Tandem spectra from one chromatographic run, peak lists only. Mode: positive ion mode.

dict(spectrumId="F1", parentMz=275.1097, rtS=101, mzs=[157.0524, 167.1476, 171.1064, 171.1416, 181.0179, 211.1339, 217.0785, 259.1133, 271.0533, 275.1078], intensities=[149, 120, 87, 160, 113, 89, 165, 198, 100, 999])

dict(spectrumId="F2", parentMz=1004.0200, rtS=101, mzs=[143.0591, 502.0461, 574.8466, 686.0177, 697.4804, 800.9694, 811.0102, 943.9927, 945.0068, 945.6835], intensities=[163, 106, 73, 96, 85, 76, 78, 999, 243, 67])

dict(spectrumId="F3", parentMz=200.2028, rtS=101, mzs=[182.0837, 196.9828, 200.2000], intensities=[239, 168, 999])

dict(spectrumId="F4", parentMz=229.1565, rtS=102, mzs=[86.0930, 116.0689, 178.0752, 204.9629, 213.0829, 229.1564], intensities=[220, 350, 45, 105, 82, 999])

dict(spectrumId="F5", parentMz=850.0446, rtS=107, mzs=[185.9520, 319.9349, 359.9565, 563.9714, 625.0763, 675.9745, 807.9979, 808.9982, 809.9973, 850.0538], intensities=[63, 73, 58, 147, 61, 124, 999, 127, 71, 442])

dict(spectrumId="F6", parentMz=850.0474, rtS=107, mzs=[319.9325, 320.9158, 431.9457, 563.9655, 583.9765, 655.9744, 675.9798, 808.0043, 809.0204, 850.0424], intensities=[46, 70, 55, 66, 58, 55, 156, 999, 116, 338])

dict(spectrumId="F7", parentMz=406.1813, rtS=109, mzs=[168.0837, 183.1136, 190.9823, 211.1004, 212.1112, 244.0393, 291.0901, 298.1266, 301.1207, 378.1549], intensities=[335, 999, 324, 280, 564, 210, 214, 217, 247, 324])

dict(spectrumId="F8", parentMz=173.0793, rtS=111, mzs=[85.9673, 109.1012, 143.9973, 150.0205, 156.1065, 173.0806], intensities=[184, 131, 184, 61, 250, 999])

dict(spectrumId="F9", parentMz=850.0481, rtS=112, mzs=[234.9648, 237.9455, 245.9349, 317.9545, 359.9524, 675.9786, 695.9760, 807.9969, 809.0046, 850.0439], intensities=[58, 49, 100, 54, 86, 112, 64, 999, 94, 310])

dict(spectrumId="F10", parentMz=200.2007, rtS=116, mzs=[139.0528, 175.0262, 176.9566, 181.1208, 182.1632, 200.2031], intensities=[32, 179, 68, 132, 109, 999])

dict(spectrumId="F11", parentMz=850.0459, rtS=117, mzs=[236.9611, 299.9323, 451.9524, 543.9573, 583.9799, 675.9965, 807.9275, 808.0021, 809.0100, 850.0572], intensities=[71, 53, 50, 70, 44, 62, 40, 999, 128, 510])

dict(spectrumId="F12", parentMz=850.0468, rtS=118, mzs=[254.9694, 299.9275, 561.9688, 563.9617, 655.9728, 675.9839, 808.0041, 809.0063, 810.0123, 850.0499], intensities=[40, 43, 46, 48, 54, 77, 999, 327, 51, 387])

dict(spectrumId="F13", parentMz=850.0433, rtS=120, mzs=[153.9851, 230.9252, 245.9348, 523.9457, 563.9594, 675.9836, 676.9933, 808.0039, 809.0156, 850.0468], intensities=[40, 74, 42, 63, 52, 216, 58, 999, 158, 355])

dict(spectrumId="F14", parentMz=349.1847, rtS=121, mzs=[229.1717, 315.0500, 327.1671, 349.1855], intensities=[54, 216, 112, 999])

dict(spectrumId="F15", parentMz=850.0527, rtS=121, mzs=[227.9265, 228.9067, 235.9521, 247.9064, 319.9389, 563.9583, 675.9846, 808.0053, 808.9990, 850.0438], intensities=[57, 53, 51, 58, 64, 52, 160, 999, 130, 488])

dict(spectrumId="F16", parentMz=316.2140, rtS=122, mzs=[149.0649, 159.0644, 197.0715, 201.1212, 209.0835, 247.1326, 251.0870, 275.1292, 297.1509, 316.2173], intensities=[189, 127, 109, 164, 150, 102, 132, 152, 114, 999])

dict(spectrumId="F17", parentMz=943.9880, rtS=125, mzs=[415.8717, 423.9142, 434.1711, 474.0997, 502.9732, 513.1168, 513.5894, 582.0388, 901.9763, 943.9871], intensities=[64, 84, 78, 124, 73, 85, 98, 64, 76, 999])

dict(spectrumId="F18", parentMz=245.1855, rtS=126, mzs=[86.0962, 88.0188, 125.0981, 153.0940, 175.1516, 179.0470, 200.9827, 211.1200, 227.1769, 245.1894], intensities=[375, 203, 169, 281, 162, 115, 209, 137, 91, 999])

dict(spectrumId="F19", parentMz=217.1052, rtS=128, mzs=[175.0142, 201.0818, 201.1253, 217.1068], intensities=[168, 87, 206, 999])

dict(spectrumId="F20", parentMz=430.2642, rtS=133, mzs=[169.0553, 177.0251, 177.1109, 186.1395, 246.1402, 298.1900, 298.2200, 369.2461, 415.2597, 416.2555], intensities=[440, 331, 311, 517, 999, 280, 885, 388, 559, 290])

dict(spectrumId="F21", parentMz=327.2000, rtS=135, mzs=[133.0881, 166.0892, 169.1325, 197.0069, 221.1377, 239.1525, 284.1655, 311.1662, 324.0393, 327.2041], intensities=[408, 344, 225, 225, 310, 449, 262, 340, 236, 999])

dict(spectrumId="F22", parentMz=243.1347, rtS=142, mzs=[105.0730, 107.0754, 132.1057, 143.1050, 181.0528, 183.9661, 189.1725, 197.1230, 227.1956, 243.1360], intensities=[80, 121, 246, 129, 102, 98, 139, 342, 80, 999])

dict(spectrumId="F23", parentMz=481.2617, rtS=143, mzs=[177.0531, 194.0753, 210.9232, 245.0489, 266.1461, 269.1021, 283.2640, 333.2228, 344.0751, 481.2674], intensities=[66, 61, 117, 65, 81, 76, 70, 67, 67, 999])

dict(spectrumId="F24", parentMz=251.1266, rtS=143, mzs=[95.0841, 145.0499, 158.9135, 168.0640, 182.0952, 189.0518], intensities=[796, 905, 281, 624, 999, 843])

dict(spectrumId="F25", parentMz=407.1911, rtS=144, mzs=[120.0884, 210.1080, 258.1673, 269.0284, 311.1830, 339.2264, 342.2376, 349.2122, 363.0898, 407.1895], intensities=[105, 115, 154, 102, 128, 144, 126, 104, 117, 999])

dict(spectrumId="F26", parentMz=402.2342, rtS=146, mzs=[133.0885, 199.1803, 205.0942, 283.1481, 339.2072, 367.1905, 385.2130, 386.2122, 386.3396, 402.2345], intensities=[243, 300, 228, 346, 228, 218, 796, 228, 257, 999])

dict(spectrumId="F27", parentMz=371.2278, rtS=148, mzs=[89.0572, 133.0850, 134.0892, 177.1111, 221.1414, 222.1295, 265.1598, 283.1726, 327.2064, 371.2308], intensities=[92, 343, 46, 261, 62, 34, 43, 84, 49, 999])

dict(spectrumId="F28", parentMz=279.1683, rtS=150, mzs=[120.0784, 149.0189, 152.0423, 164.9282, 233.1478, 233.9846, 238.0910, 273.0472], intensities=[642, 666, 999, 715, 333, 629, 654, 481])

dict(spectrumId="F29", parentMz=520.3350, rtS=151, mzs=[75.0476, 90.9799, 133.0881, 175.9889, 217.1957, 287.2708, 453.9379, 459.2888, 480.4911, 503.3103], intensities=[519, 318, 620, 324, 357, 346, 352, 480, 424, 999])

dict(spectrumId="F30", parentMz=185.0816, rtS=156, mzs=[75.0275, 110.0343, 153.0473, 167.0410, 170.0550, 185.0782], intensities=[219, 149, 116, 189, 259, 999])

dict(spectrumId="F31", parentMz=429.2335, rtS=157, mzs=[103.0340, 131.0736, 147.0689, 177.1122, 204.1227, 221.1361, 279.1492, 341.1898, 415.2495, 429.2305], intensities=[497, 304, 317, 729, 330, 304, 296, 296, 703, 999])

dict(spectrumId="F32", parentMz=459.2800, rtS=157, mzs=[103.0366, 133.0845, 177.1123, 239.1497, 318.0536, 405.9729, 415.2678, 443.2175, 444.2607, 459.2748], intensities=[154, 515, 329, 145, 91, 89, 89, 154, 101, 999])

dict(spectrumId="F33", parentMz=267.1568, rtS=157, mzs=[160.0877, 183.1717, 187.0732, 189.0892, 209.0803, 222.9983, 231.1000, 249.1093, 249.1405, 267.1541], intensities=[53, 39, 56, 38, 70, 81, 69, 315, 158, 999])

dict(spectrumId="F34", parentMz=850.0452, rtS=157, mzs=[227.9325, 297.9278, 359.9504, 431.9493, 563.9682, 675.9714, 676.9771, 808.0013, 809.0029, 850.0465], intensities=[70, 59, 61, 83, 74, 221, 60, 999, 91, 336])

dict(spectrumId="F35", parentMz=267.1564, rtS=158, mzs=[124.1183, 167.1013, 171.0857, 191.1050, 249.1137, 249.1468, 250.1515, 251.1921, 265.1407, 267.1542], intensities=[73, 104, 83, 65, 223, 242, 74, 87, 84, 999])

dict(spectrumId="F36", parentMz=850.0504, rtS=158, mzs=[227.9234, 256.9736, 287.0861, 461.9786, 543.9717, 675.9760, 807.9993, 808.9999, 809.0504, 850.0417], intensities=[56, 58, 55, 53, 81, 112, 999, 146, 102, 378])

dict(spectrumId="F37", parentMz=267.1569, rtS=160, mzs=[96.0889, 121.0990, 167.0755, 231.0990, 244.0048, 249.0676, 249.1112, 249.1763, 265.1470, 267.1537], intensities=[93, 73, 108, 105, 127, 100, 999, 77, 150, 735])

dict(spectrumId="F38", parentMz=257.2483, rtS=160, mzs=[75.0468, 94.0736, 99.0426, 135.1101, 158.1326, 159.1358, 169.1226, 240.2061, 241.1349, 257.2471], intensities=[108, 141, 115, 115, 170, 110, 95, 93, 108, 999])

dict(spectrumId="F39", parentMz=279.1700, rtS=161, mzs=[83.0890, 86.0954, 120.0820, 149.0573, 205.0867, 233.1663, 235.2441, 267.0903, 277.0907, 279.1731], intensities=[104, 121, 323, 76, 70, 70, 67, 63, 60, 999])

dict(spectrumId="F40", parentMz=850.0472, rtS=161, mzs=[243.9455, 281.2554, 472.9684, 523.9587, 563.9590, 675.9776, 808.0078, 809.0021, 810.0291, 850.0459], intensities=[71, 71, 60, 95, 97, 159, 999, 182, 85, 227])

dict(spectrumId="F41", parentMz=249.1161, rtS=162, mzs=[124.0841, 136.0769, 161.0933, 187.0811, 189.0492, 204.0836, 207.0564, 207.1387, 215.1356, 249.1147], intensities=[93, 114, 88, 108, 84, 146, 91, 91, 86, 999])

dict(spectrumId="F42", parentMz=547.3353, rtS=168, mzs=[129.1008, 133.0874, 175.0988, 221.1412, 229.9228, 249.1152, 431.2461, 485.1172, 545.2043, 547.3287], intensities=[185, 501, 285, 205, 251, 230, 216, 202, 223, 999])

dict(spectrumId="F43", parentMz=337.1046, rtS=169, mzs=[123.0434, 133.0826, 165.1176, 184.1130, 204.1264, 233.0709, 272.1538, 291.2039, 313.2049, 335.2253], intensities=[631, 620, 597, 574, 758, 781, 677, 574, 701, 999])

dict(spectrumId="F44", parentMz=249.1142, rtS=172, mzs=[107.0844, 131.0807, 159.0811, 175.0724, 185.0586, 189.0893, 205.2629, 220.0370, 243.0231, 249.1141], intensities=[177, 142, 270, 173, 139, 177, 42, 170, 114, 999])

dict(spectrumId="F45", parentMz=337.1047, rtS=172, mzs=[87.0415, 95.0465, 133.0882, 227.1081, 235.1596, 249.1108, 317.1629, 326.1487, 335.1830, 337.1033], intensities=[174, 138, 225, 180, 258, 144, 147, 171, 180, 999])

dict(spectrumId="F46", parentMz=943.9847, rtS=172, mzs=[273.0616, 407.9513, 454.9293, 503.4941, 519.1250, 520.1525, 552.3500, 783.0258, 869.0917, 943.9940], intensities=[130, 151, 109, 178, 135, 239, 154, 157, 146, 999])

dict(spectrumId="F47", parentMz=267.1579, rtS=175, mzs=[125.0553, 151.1182, 155.0495, 159.0740, 167.1115, 173.0989, 188.0742, 201.0531, 249.1143, 267.1559], intensities=[71, 89, 55, 67, 69, 64, 61, 53, 818, 999])

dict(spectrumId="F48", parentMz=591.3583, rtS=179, mzs=[173.0770, 193.0887, 214.0175, 265.1726, 286.0851, 293.1396, 397.2379, 445.1905, 588.3520, 591.3646], intensities=[188, 208, 191, 195, 285, 224, 204, 234, 195, 999])

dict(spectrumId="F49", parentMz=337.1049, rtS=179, mzs=[133.0868, 135.1190, 148.0571, 157.1333, 177.1100, 255.2456, 274.0579, 296.0373, 335.1707, 337.1044], intensities=[264, 160, 233, 210, 174, 168, 185, 160, 185, 999])

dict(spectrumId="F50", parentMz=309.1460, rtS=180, mzs=[121.0971, 153.0949, 163.0503, 213.1091, 241.0103, 273.1596, 285.0741, 291.1398, 307.0952, 309.1459], intensities=[56, 89, 63, 61, 59, 61, 59, 77, 122, 999])

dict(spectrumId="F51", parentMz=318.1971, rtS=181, mzs=[89.0610, 105.0508, 117.0856, 133.0850, 141.0875, 155.1030, 177.1117, 221.1475, 266.1689, 318.1943], intensities=[774, 149, 151, 999, 206, 146, 791, 180, 216, 187])

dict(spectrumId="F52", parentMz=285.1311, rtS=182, mzs=[111.1199, 124.0429, 165.0894, 173.0439, 206.1269, 227.0727, 242.9520, 243.2290, 249.1703, 285.1349], intensities=[109, 87, 70, 106, 92, 86, 72, 284, 95, 999])

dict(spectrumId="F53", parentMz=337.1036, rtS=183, mzs=[157.0846, 185.0701, 235.1077, 237.0730, 247.0988, 251.1338, 319.1819, 335.1966, 335.2488, 337.1064], intensities=[80, 96, 90, 179, 74, 110, 116, 71, 101, 999])

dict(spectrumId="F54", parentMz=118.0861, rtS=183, mzs=[81.6802, 118.0889], intensities=[50, 999])

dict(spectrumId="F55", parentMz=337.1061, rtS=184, mzs=[145.0522, 162.0857, 177.1142, 256.2608, 267.1844, 279.1448, 301.1905, 335.1403, 335.2034, 337.1048], intensities=[107, 113, 146, 66, 120, 88, 90, 72, 88, 999])

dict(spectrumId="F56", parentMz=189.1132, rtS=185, mzs=[83.0844, 97.1030, 125.0960, 144.9953, 147.1127, 150.0240, 171.1066, 172.0981, 189.1096], intensities=[186, 102, 260, 104, 116, 38, 351, 129, 999])

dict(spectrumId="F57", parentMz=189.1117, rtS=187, mzs=[97.1032, 101.0796, 125.1016, 126.0958, 142.0940, 148.9577, 153.0927, 171.1045, 183.1172, 189.1144], intensities=[235, 50, 183, 56, 55, 63, 53, 267, 44, 999])

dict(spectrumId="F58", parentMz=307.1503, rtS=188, mzs=[253.1758, 264.1974, 291.1317, 305.1312, 305.3103], intensities=[999, 716, 924, 567, 417])

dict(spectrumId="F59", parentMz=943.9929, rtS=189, mzs=[89.0579, 229.0520, 283.0336, 378.9697, 438.9713, 479.0598, 568.3413, 746.2977, 845.1370, 943.9865], intensities=[135, 138, 132, 149, 213, 175, 119, 138, 130, 999])

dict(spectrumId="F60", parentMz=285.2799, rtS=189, mzs=[95.0874, 97.1034, 137.0617, 203.0331, 215.2003, 243.2344, 244.2323, 245.2375, 267.1324, 267.1834], intensities=[959, 460, 571, 452, 444, 999, 420, 515, 404, 491])

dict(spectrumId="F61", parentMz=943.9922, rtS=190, mzs=[159.1156, 173.0646, 183.1217, 253.0605, 351.2204, 370.0419, 384.6936, 503.1914, 512.5867, 943.9977], intensities=[159, 110, 102, 100, 102, 98, 107, 110, 124, 999])

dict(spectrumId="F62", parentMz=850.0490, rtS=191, mzs=[237.1142, 291.1410, 304.0023, 319.9341, 339.9388, 655.9816, 675.9841, 808.0019, 808.9969, 850.0443], intensities=[43, 46, 42, 64, 61, 67, 195, 999, 169, 356])

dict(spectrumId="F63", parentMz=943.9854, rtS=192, mzs=[209.0882, 291.2347, 503.9661, 509.3705, 529.2970, 548.4901, 622.3104, 665.1717, 909.3432, 923.0314], intensities=[739, 643, 999, 876, 616, 630, 575, 561, 684, 753])

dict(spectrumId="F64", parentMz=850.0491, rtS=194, mzs=[176.0820, 248.9206, 317.9370, 319.9250, 431.1953, 563.9682, 675.9817, 807.9989, 808.9970, 850.0509], intensities=[61, 70, 67, 75, 74, 75, 146, 999, 216, 405])

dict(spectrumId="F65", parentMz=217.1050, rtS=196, mzs=[217.1023, 217.1702], intensities=[999, 279])

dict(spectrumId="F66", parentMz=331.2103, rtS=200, mzs=[149.0659, 207.1253, 229.2160, 237.2207, 253.2016, 277.1761, 289.2071, 304.6786, 329.1422, 331.2071], intensities=[313, 121, 128, 91, 87, 82, 121, 121, 162, 999])

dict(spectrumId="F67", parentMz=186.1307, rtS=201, mzs=[79.0226, 83.0828, 103.0551, 114.9710, 127.0848, 163.1151, 164.1198, 167.0784, 168.0989, 181.1259], intensities=[139, 153, 153, 146, 176, 999, 176, 143, 165, 498])

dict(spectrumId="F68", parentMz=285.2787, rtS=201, mzs=[85.1012, 111.0768, 113.0879, 177.0683, 225.2208, 242.0029, 244.2397, 248.2458, 261.2408, 266.1512], intensities=[755, 889, 865, 792, 804, 999, 828, 840, 682, 962])

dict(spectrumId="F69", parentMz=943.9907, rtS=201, mzs=[116.0689, 280.8582, 365.9013, 449.2202, 471.1029, 519.1364, 557.3580, 730.9976, 871.2452, 943.9896], intensities=[115, 86, 70, 83, 80, 72, 76, 78, 82, 999])

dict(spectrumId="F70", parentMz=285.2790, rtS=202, mzs=[100.1172, 115.0745, 125.0938, 186.1008, 224.1345, 243.2288, 261.2484, 266.2479, 283.1575, 285.2776], intensities=[259, 250, 175, 236, 186, 218, 195, 181, 227, 999])

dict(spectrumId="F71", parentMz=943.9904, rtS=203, mzs=[215.0575, 221.0818, 291.1536, 347.1811, 453.9625, 629.0653, 792.6602, 835.1169, 837.3884, 943.9932], intensities=[118, 97, 87, 120, 90, 91, 128, 87, 102, 999])

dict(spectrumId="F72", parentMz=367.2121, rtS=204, mzs=[235.0869, 251.1185, 251.1382, 297.1658, 309.1653, 309.2097, 347.2168, 361.2108, 365.1345, 365.1891], intensities=[764, 832, 940, 529, 999, 539, 529, 431, 744, 979])

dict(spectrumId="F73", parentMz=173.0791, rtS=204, mzs=[132.0025, 158.0772, 162.9836], intensities=[999, 719, 879])

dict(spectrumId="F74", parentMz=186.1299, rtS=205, mzs=[84.9638, 123.1194, 145.1076, 151.1125, 161.0934, 162.0941, 163.1174, 168.1180, 169.0957, 186.1324], intensities=[141, 146, 137, 160, 128, 114, 839, 162, 192, 999])

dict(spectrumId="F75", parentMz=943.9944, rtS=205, mzs=[167.0686, 187.9668, 209.1527, 225.1269, 229.1219, 317.1578, 431.1250, 669.2635, 685.4818, 854.5078], intensities=[650, 999, 842, 722, 674, 770, 674, 686, 650, 794])

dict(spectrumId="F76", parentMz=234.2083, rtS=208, mzs=[118.0844, 175.1181, 186.1920, 234.2094], intensities=[175, 245, 296, 999])

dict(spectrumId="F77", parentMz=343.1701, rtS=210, mzs=[86.0959, 95.0847, 161.0992, 164.1465, 181.0526, 219.0423, 291.1906, 341.2607, 341.3975, 343.1711], intensities=[139, 158, 172, 105, 137, 84, 118, 202, 114, 999])

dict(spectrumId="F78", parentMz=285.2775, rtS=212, mzs=[103.0750, 159.0806, 168.1334, 177.1649, 197.1505, 203.1322, 214.1478, 243.2300, 251.1623, 285.2753], intensities=[137, 109, 135, 131, 165, 200, 163, 256, 117, 999])

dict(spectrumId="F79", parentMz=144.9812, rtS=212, mzs=[93.0373, 107.0508, 121.9668, 122.0213, 143.0884, 144.9833], intensities=[263, 290, 315, 152, 169, 999])

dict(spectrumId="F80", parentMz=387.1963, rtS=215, mzs=[161.0490, 171.1051, 177.1123, 223.1030, 263.1798, 268.0887, 349.2393, 359.2603, 385.1871, 387.2015], intensities=[69, 107, 110, 113, 94, 106, 80, 83, 69, 999])

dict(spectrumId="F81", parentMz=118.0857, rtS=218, mzs=[76.0384, 118.0867], intensities=[60, 999])

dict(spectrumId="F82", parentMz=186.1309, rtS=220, mzs=[126.0658, 142.0908, 145.1030, 146.1077, 163.1155, 163.9399, 164.1163, 181.1260, 182.1359, 186.1339], intensities=[107, 107, 170, 100, 752, 86, 301, 541, 176, 999])

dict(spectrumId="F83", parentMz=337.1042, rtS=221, mzs=[151.0965, 231.0570, 262.1252, 275.1312, 284.0888, 286.1805, 302.1305, 303.1995, 311.1897, 335.3282], intensities=[445, 432, 689, 621, 864, 770, 999, 594, 378, 621])

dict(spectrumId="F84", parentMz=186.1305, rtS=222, mzs=[75.0294, 99.0566, 121.0627, 127.0900, 128.1005, 145.1028, 163.1166, 181.1256, 182.1322, 186.1322], intensities=[68, 68, 82, 102, 73, 161, 769, 157, 73, 999])

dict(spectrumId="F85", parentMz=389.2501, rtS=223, mzs=[133.0869, 153.0890, 165.0668, 167.0337, 167.1013, 345.9730, 355.2086, 387.0410, 387.1653, 389.2519], intensities=[69, 92, 83, 182, 81, 84, 63, 59, 76, 999])

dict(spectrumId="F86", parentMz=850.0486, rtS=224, mzs=[236.9626, 263.1345, 297.9358, 431.9503, 451.9638, 655.9736, 675.9734, 808.0016, 809.0079, 850.0534], intensities=[73, 59, 82, 61, 70, 75, 131, 999, 127, 367])

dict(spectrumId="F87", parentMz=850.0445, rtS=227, mzs=[271.9376, 299.9261, 351.2231, 563.9611, 655.9873, 675.9947, 783.2345, 808.0037, 808.9981, 850.0497], intensities=[49, 61, 48, 109, 49, 86, 46, 999, 221, 612])

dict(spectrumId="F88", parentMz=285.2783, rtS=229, mzs=[101.0624, 117.0953, 131.1064, 157.1145, 225.2241, 226.1137, 243.2290, 244.2278, 248.2393, 268.1895], intensities=[688, 856, 753, 766, 766, 999, 688, 869, 701, 649])

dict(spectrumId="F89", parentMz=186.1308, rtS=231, mzs=[99.0645, 129.0927, 135.0819, 153.0605, 163.1139, 164.1155, 169.1200, 181.1297, 182.1257, 186.1316], intensities=[102, 115, 72, 92, 999, 75, 87, 134, 79, 412])

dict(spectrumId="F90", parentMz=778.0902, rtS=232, mzs=[255.1376, 267.0919, 297.9284, 337.9641, 523.2128, 600.3456, 693.9751, 694.0080, 736.0550, 778.0832], intensities=[318, 329, 383, 418, 352, 321, 720, 999, 418, 395])

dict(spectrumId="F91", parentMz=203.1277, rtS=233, mzs=[111.0789, 139.0697, 185.1169, 186.0352, 203.1294], intensities=[393, 97, 155, 167, 999])

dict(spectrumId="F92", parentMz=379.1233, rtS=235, mzs=[109.1021, 113.1004, 297.1577, 303.1583, 353.1802, 359.2309, 361.2336, 365.9347, 379.1227], intensities=[73, 146, 108, 73, 155, 134, 122, 42, 999])

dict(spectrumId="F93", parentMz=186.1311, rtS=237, mzs=[127.0940, 128.0944, 145.1060, 145.1915, 163.1135, 164.1164, 169.1193, 181.1249, 186.1315], intensities=[248, 95, 225, 54, 890, 70, 123, 270, 999])

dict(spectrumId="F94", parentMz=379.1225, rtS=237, mzs=[152.1154, 167.0720, 217.1471, 229.1558, 232.0707, 274.9101, 303.1971, 339.2068, 377.1929, 379.1215], intensities=[297, 263, 225, 233, 158, 131, 192, 120, 173, 999])

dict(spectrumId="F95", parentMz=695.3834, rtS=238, mzs=[109.0608, 137.1006, 149.1024, 207.1034, 225.1424, 240.1262, 357.2185, 365.2592, 693.3506, 695.3895], intensities=[221, 293, 228, 225, 275, 282, 293, 250, 246, 999])

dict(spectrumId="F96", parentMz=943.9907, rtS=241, mzs=[159.0804, 163.0770, 177.0902, 207.1473, 209.1226, 235.1396, 307.1872, 427.2790, 673.3942, 943.9791], intensities=[284, 292, 266, 297, 619, 305, 297, 279, 270, 999])

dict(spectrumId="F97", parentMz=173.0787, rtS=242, mzs=[131.9347, 173.0796], intensities=[300, 999])

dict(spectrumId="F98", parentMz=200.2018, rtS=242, mzs=[113.0598, 160.9904, 174.9624, 193.9557, 200.2052], intensities=[191, 51, 114, 122, 999])

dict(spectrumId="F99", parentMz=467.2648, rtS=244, mzs=[188.1418, 216.1084, 231.1552, 251.1228, 259.1376, 321.1968, 363.0502, 391.1931, 398.2241, 467.2678], intensities=[183, 196, 160, 238, 185, 185, 136, 136, 147, 999])

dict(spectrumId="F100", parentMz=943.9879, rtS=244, mzs=[178.0887, 211.0955, 233.1558, 304.2023, 340.0721, 343.1144, 571.0384, 583.3250, 715.4230, 943.9893], intensities=[233, 230, 249, 246, 214, 252, 230, 211, 265, 999])

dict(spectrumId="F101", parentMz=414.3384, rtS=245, mzs=[109.0984, 130.0600, 133.0845, 193.0881, 250.0224, 264.0932, 343.2245, 395.2446, 412.1564, 414.3368], intensities=[92, 71, 87, 82, 81, 84, 72, 100, 76, 999])

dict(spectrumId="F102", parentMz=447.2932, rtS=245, mzs=[125.0916, 143.1101, 149.0265, 177.1115, 199.1316, 225.1471, 243.1160, 255.1599, 351.2224, 445.5317], intensities=[611, 788, 700, 611, 899, 677, 822, 766, 788, 999])

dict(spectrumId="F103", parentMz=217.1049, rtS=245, mzs=[125.0683, 173.0752, 217.1034], intensities=[252, 171, 999])

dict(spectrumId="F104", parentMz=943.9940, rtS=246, mzs=[197.1359, 219.1372, 223.1381, 358.1434, 397.4530, 457.1383, 480.2570, 485.1914, 744.0845, 842.3149], intensities=[999, 627, 685, 662, 720, 906, 650, 708, 627, 825])

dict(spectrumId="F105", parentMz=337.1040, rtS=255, mzs=[125.0983, 137.0650, 179.0832, 188.0808, 212.1300, 233.1327, 257.0618, 283.2113, 318.2359, 337.1086], intensities=[102, 97, 107, 127, 111, 159, 161, 124, 150, 999])

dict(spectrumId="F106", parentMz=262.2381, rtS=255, mzs=[207.0515, 214.2128, 244.2296, 262.2409], intensities=[146, 281, 127, 999])

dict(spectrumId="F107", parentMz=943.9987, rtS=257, mzs=[105.0683, 179.0742, 300.1673, 342.2216, 378.9786, 431.2382, 744.3403, 806.2406, 898.4355, 944.0030], intensities=[133, 199, 156, 122, 126, 124, 135, 128, 158, 999])

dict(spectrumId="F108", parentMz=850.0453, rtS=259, mzs=[137.0653, 238.1461, 267.0074, 293.2588, 543.9557, 566.0206, 675.9863, 808.0018, 809.0110, 850.0496], intensities=[61, 59, 90, 71, 74, 61, 73, 999, 303, 360])

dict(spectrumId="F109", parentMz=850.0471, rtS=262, mzs=[245.9401, 451.9547, 563.9688, 647.1387, 655.9811, 675.9837, 676.9905, 807.9985, 809.0098, 850.0524], intensities=[72, 142, 118, 71, 77, 189, 77, 999, 186, 596])

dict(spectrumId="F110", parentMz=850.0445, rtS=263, mzs=[245.9354, 319.9271, 340.9087, 359.9601, 523.9509, 543.9631, 675.9766, 808.0041, 808.9993, 850.0504], intensities=[62, 69, 59, 67, 64, 65, 157, 999, 125, 587])

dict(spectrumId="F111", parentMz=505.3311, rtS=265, mzs=[217.1429, 245.1399, 249.1230, 291.1997, 319.1907, 359.1600, 389.2659, 393.1176, 393.2120, 503.1491], intensities=[633, 648, 845, 999, 944, 521, 577, 521, 957, 633])

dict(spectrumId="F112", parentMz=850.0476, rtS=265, mzs=[212.9138, 243.9382, 248.9169, 319.9366, 368.9756, 563.9608, 807.9978, 808.9840, 809.0293, 850.0460], intensities=[61, 59, 131, 72, 79, 67, 999, 109, 67, 348])

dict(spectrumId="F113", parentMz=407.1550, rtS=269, mzs=[177.0596, 229.0482, 251.0135, 283.0065, 343.2756, 404.4271, 405.1618, 405.2370, 405.2898, 407.1514], intensities=[123, 85, 134, 87, 72, 72, 82, 82, 54, 999])

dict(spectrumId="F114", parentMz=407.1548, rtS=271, mzs=[153.0880, 181.1734, 249.1491, 251.1154, 325.1999, 351.1530, 365.2603, 387.3018, 390.2719, 407.1492], intensities=[171, 142, 154, 165, 198, 254, 183, 225, 168, 999])

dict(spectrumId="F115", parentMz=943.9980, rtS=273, mzs=[185.1351, 236.1195, 336.0298, 418.1965, 493.0943, 501.1029, 562.3442, 788.2676, 901.2542, 943.9868], intensities=[169, 179, 154, 139, 134, 151, 161, 171, 208, 999])

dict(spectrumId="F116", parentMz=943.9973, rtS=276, mzs=[175.1213, 207.0715, 340.1602, 358.1370, 363.1441, 401.2440, 409.2253, 535.3433, 592.1359, 944.0042], intensities=[227, 219, 304, 309, 343, 219, 274, 274, 227, 999])

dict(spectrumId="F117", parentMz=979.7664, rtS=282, mzs=[240.2309, 241.2343, 343.2932, 344.2947, 685.5803, 686.5845, 687.5901], intensities=[999, 160, 405, 90, 411, 187, 50])

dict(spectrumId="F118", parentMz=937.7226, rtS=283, mzs=[240.2325, 241.2326, 268.0719, 279.0308, 331.1118, 343.2967, 344.3013, 644.3033, 685.5847, 686.5809], intensities=[999, 128, 73, 53, 73, 595, 110, 59, 410, 131])

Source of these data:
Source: Homo sapiens
MS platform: maXis
Preparation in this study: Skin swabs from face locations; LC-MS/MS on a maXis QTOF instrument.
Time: day 14, 0 hours after use
Treatment: Colgate facial cleanser
Material: facial skin swab
Project: Colgate facial cleanser longitudinal study Skin samples
Accession: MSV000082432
